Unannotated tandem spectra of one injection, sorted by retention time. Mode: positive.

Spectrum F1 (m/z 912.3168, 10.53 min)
MAJOR, over 20%:
591.5319 912.3090
MODERATE, 5 to 20%:
287.2307 565.5112 602.5129 603.5244 605.5363 607.8500 608.8569 608.8798 609.8644 609.9288 610.8697 610.8888 611.5137 611.8732 613.5161 625.5137 625.5500 830.7241 895.7888
MINOR, up to 5%:
604.5248 611.9145 612.8739 627.5334 639.5261 639.5669 895.7606

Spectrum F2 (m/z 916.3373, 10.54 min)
MAJOR, over 20%:
611.8781 612.8853 916.3326
MODERATE, 5 to 20%:
613.8906
MINOR, up to 5%:
602.5227 603.5171 610.8658 614.8895 615.5258 616.5399 617.5369 618.5389 899.7975

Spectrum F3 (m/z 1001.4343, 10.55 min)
MAJOR, over 20%:
102.1305 656.5704 919.8060 932.7748 984.8032
MODERATE, 5 to 20%:
852.5668 902.3350 919.7824

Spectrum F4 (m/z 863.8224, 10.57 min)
MAJOR, over 20%:
563.5021 564.5056 565.5172 566.5206 575.5020 576.5047 577.5164 578.5218 589.5184 590.5214 604.5362
MODERATE, 5 to 20%:
549.4861 550.4900 561.4863 562.4864 591.5336 592.5359 603.5303 618.5490 846.7587
MINOR, up to 5%:
606.5500 861.0293

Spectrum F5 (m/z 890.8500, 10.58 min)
MAJOR, over 20%:
589.5145 590.5201 591.5248 592.5370 593.5392 602.5198 603.5252 604.5328 605.5400 873.7759
MODERATE, 5 to 20%:
575.5024 576.5051 577.5084 588.5028 601.5178 616.5364 617.5412 619.5580
MINOR, up to 5%:
578.5174 579.5224 615.5277 618.5554 855.7689 887.9675

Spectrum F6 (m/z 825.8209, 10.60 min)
MAJOR, over 20%:
551.5015 552.5046
MODERATE, 5 to 20%:
523.4709 524.4743 579.5331 580.5382

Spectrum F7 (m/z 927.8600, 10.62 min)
MAJOR, over 20%:
605.5478 606.5512 625.5156 626.5201 627.5335 628.5342 910.7918
MODERATE, 5 to 20%:
203.1772 269.2252 287.2352 288.2392 339.2879 341.3038 578.5222 579.5309 580.5347 653.5482 654.5488
MINOR, up to 5%:
270.2276 342.3081 577.5200 604.5351 892.7765

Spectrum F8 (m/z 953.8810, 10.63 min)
MAJOR, over 20%:
603.5333 604.5362 605.5460 606.5497 651.5347 652.5361 653.5492 654.5526 936.8110
MODERATE, 5 to 20%:
313.2516 315.2658 577.5195 578.5226 655.5680 656.5677 680.5698 918.7990
MINOR, up to 5%:
314.2550 316.2699 339.2873 341.2993 626.5180

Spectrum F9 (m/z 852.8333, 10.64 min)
MAJOR, over 20%:
551.4979 552.5047 553.5072 577.5165 578.5206 579.5237
MODERATE, 5 to 20%:
550.4882 580.5356 581.5379 607.5552
MINOR, up to 5%:
549.4853 606.5488 835.7630

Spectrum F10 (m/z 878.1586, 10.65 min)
MAJOR, over 20%:
577.5165 578.5196 603.5322 604.5358
MODERATE, 5 to 20%:
575.5005 576.5043 579.5289 580.5358 860.7756
MINOR, up to 5%:
605.5421 606.5491

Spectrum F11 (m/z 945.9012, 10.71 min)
MAJOR, over 20%:
59.0626 563.5114 565.5231 577.5297 591.5425 601.5135 603.5397 605.5320 610.8770 641.8911 641.9217 642.9282 643.9313 863.7445 863.7836 885.7207 885.7982

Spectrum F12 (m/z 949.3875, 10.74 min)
MAJOR, over 20%:
644.9409 949.3983
MODERATE, 5 to 20%:
603.5320 605.5551 612.8815 613.8953 627.5305 629.5516 645.9507 830.7097 864.7432
MINOR, up to 5%:
88.1130 102.1280 577.5115 601.5158 611.8896 614.8846 631.5615 643.9144 643.9394 655.5657 829.6874 889.7219 911.7678

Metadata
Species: Homo sapiens
Material: plasma
Title: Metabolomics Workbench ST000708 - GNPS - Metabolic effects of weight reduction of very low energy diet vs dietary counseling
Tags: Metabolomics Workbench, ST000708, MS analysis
